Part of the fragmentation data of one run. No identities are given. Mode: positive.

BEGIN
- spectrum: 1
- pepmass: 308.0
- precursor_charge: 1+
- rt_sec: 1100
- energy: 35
m/z  Abundance
124.8  1
151.9  1
155.0  1
170.9  1
237.0  1
244.9  1
248.7  1
256.9  1
261.8  1
262.8  1
264.7  1
266.7  1
271.7  1
277.7  1
281.2  1
285.3  1
290.8  1
307.6  100
END

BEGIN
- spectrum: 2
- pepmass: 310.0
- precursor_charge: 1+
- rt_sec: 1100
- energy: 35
m/z  Abundance
166.9  1
196.8  1
227.8  1
229.7  1
235.8  1
250.0  1
264.8  1
265.9  1
267.8  1
273.9  1
281.7  1
282.8  1
292.8  1
298.9  1
300.3  1
309.6  100
END

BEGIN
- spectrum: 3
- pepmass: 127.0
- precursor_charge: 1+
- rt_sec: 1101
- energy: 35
m/z  Abundance
117.0  1
126.6  100
END

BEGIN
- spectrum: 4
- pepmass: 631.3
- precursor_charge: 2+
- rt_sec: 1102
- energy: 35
m/z  Abundance
294.7  11
451.1  4
455.6  3
456.5  7
486.6  6
541.0  17
568.1  4
585.6  4
608.1  5
613.5  7
614.3  4
622.0  7
625.7  15
626.9  6
631.0  35
770.3  7
787.8  100
788.9  18
END

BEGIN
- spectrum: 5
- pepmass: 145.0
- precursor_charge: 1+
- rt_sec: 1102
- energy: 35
m/z  Abundance
121.9  100
END

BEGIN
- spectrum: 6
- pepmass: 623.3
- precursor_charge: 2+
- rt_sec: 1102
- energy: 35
m/z  Abundance
255.1  2
256.2  2
294.6  4
324.6  1
357.9  2
376.1  1
433.6  1
456.0  1
456.7  4
477.1  1
532.6  4
605.0  3
606.1  26
610.1  2
611.3  5
623.1  100
772.1  19
773.1  10
END

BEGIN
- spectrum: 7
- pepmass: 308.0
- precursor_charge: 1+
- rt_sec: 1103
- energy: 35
m/z  Abundance
307.7  100
END

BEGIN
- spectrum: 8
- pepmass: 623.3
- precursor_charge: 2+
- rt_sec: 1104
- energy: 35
m/z  Abundance
294.7  3
324.7  3
456.5  6
486.4  2
532.5  4
533.7  3
537.8  2
585.8  2
604.8  2
606.0  23
610.0  5
611.2  5
623.0  100
754.1  3
772.1  21
773.2  53
END

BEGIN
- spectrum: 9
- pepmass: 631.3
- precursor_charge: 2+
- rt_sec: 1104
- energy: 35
m/z  Abundance
294.7  6
324.6  5
456.3  27
460.1  4
540.8  6
592.3  4
613.6  4
618.3  5
621.5  9
625.9  27
631.0  21
752.0  4
770.1  8
787.9  100
788.9  10
END

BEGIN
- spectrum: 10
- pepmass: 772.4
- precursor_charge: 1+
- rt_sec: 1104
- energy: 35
m/z  Abundance
592.2  6
754.2  100
755.2  22
772.1  9
END

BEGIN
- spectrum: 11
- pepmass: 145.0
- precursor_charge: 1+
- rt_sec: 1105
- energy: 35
m/z  Abundance
144.7  100
END

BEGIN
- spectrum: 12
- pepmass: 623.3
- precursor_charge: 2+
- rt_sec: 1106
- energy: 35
m/z  Abundance
253.8  5
294.8  11
324.6  6
419.6  4
422.3  4
456.7  9
486.6  4
532.9  13
578.5  5
605.4  11
606.3  8
610.1  14
611.2  10
614.3  16
754.1  4
755.1  5
772.1  50
773.1  100
END

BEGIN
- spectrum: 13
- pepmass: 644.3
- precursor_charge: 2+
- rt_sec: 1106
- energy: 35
m/z  Abundance
294.7  15
324.5  6
412.0  6
455.9  6
456.5  15
457.5  4
471.8  11
472.9  3
482.7  8
553.7  6
554.4  9
625.7  3
626.5  3
634.0  4
635.1  9
651.8  4
813.8  100
814.9  68
END

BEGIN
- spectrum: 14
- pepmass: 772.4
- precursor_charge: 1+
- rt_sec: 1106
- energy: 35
m/z  Abundance
592.2  6
754.2  100
755.1  25
END

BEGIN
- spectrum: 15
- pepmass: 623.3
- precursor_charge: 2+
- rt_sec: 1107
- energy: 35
m/z  Abundance
294.6  18
324.7  5
456.4  21
457.5  12
467.1  6
486.4  4
532.8  7
533.7  5
606.2  6
610.0  13
611.1  18
614.2  30
623.0  17
625.0  17
754.2  7
755.2  9
772.1  59
773.1  100
END

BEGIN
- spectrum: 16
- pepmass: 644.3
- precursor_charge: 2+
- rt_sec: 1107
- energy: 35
m/z  Abundance
294.7  14
324.6  7
412.1  6
455.8  5
456.5  24
472.0  9
482.8  4
553.6  8
626.8  3
634.0  5
634.9  3
813.3  15
814.0  100
814.9  26
END

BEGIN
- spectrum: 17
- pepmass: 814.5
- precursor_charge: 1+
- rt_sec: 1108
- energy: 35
m/z  Abundance
574.0  13
633.9  100
END

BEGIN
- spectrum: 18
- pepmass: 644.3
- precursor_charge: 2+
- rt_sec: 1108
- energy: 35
m/z  Abundance
294.6  16
324.7  6
411.9  5
413.0  5
455.8  6
456.5  21
457.5  7
471.9  8
473.0  6
482.8  7
488.2  5
553.7  7
554.4  7
635.3  7
644.1  14
813.2  10
813.9  86
814.8  100
END

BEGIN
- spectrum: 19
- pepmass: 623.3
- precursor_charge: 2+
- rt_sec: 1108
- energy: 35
m/z  Abundance
254.9  2
294.6  5
304.0  1
411.6  1
456.1  3
532.7  1
533.6  1
605.0  2
606.1  6
610.1  5
613.0  1
623.0  100
754.2  3
772.1  16
773.1  10
933.6  2
1035.0  1
1209.6  2
END

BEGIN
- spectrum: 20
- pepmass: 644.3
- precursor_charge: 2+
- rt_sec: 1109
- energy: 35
m/z  Abundance
294.6  14
324.7  7
412.0  9
455.7  3
456.5  25
471.9  9
473.0  3
482.9  4
486.4  4
554.0  12
643.9  8
813.3  15
813.9  100
815.0  30
END

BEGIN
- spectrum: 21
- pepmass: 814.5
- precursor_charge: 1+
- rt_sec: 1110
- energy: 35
m/z  Abundance
574.1  13
633.8  100
END

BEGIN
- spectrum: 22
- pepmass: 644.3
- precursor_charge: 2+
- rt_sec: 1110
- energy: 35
m/z  Abundance
294.6  15
295.7  3
324.7  5
412.0  8
413.0  5
456.4  22
457.5  6
472.0  11
473.0  6
487.6  3
553.6  4
554.3  11
634.9  5
813.2  4
813.9  85
814.9  100
END

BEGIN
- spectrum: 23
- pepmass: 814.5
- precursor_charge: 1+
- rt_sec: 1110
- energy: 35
m/z  Abundance
574.2  5
575.0  12
634.0  27
635.0  100
END

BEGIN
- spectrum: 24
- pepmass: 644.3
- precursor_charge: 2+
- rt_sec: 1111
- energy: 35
m/z  Abundance
294.7  15
324.7  5
412.0  7
456.3  17
472.0  10
553.4  6
554.1  5
813.1  8
813.8  100
814.9  20
END

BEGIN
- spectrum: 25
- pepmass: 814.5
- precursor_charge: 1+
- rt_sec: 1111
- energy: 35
m/z  Abundance
574.0  12
633.8  100
END

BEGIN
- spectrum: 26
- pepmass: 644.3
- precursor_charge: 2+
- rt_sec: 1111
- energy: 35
m/z  Abundance
294.6  17
295.7  3
324.7  7
412.0  7
413.0  3
456.4  24
457.4  6
472.0  10
473.0  8
554.1  9
554.7  4
618.5  3
635.5  4
813.2  9
813.9  82
814.8  100
END

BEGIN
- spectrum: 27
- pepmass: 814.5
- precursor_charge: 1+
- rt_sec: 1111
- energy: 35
m/z  Abundance
574.2  6
575.0  16
634.3  54
635.0  100
END

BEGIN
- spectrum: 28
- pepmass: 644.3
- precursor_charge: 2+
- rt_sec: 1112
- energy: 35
m/z  Abundance
294.7  15
324.7  4
412.0  5
455.8  4
456.6  17
471.9  8
553.7  10
813.9  100
814.9  14
END

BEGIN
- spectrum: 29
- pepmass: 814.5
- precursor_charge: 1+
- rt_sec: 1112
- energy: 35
m/z  Abundance
574.1  13
633.9  100
END

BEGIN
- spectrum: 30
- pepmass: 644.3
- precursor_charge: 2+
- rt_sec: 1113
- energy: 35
m/z  Abundance
294.6  19
295.7  3
324.5  8
412.0  8
413.1  4
455.8  4
456.5  19
457.5  8
471.8  8
472.9  6
553.3  4
554.2  14
633.7  4
635.0  6
813.0  4
813.8  100
814.8  88
815.8  3
END

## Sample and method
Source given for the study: Solanum lycopersicum
Acquired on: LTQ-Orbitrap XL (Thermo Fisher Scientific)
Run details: dev stage: stage 4 fruit; tissue: fruit; cultivar: Micro-Tom
Study: Comparison of tomato fruit metabolites among fruit maturation
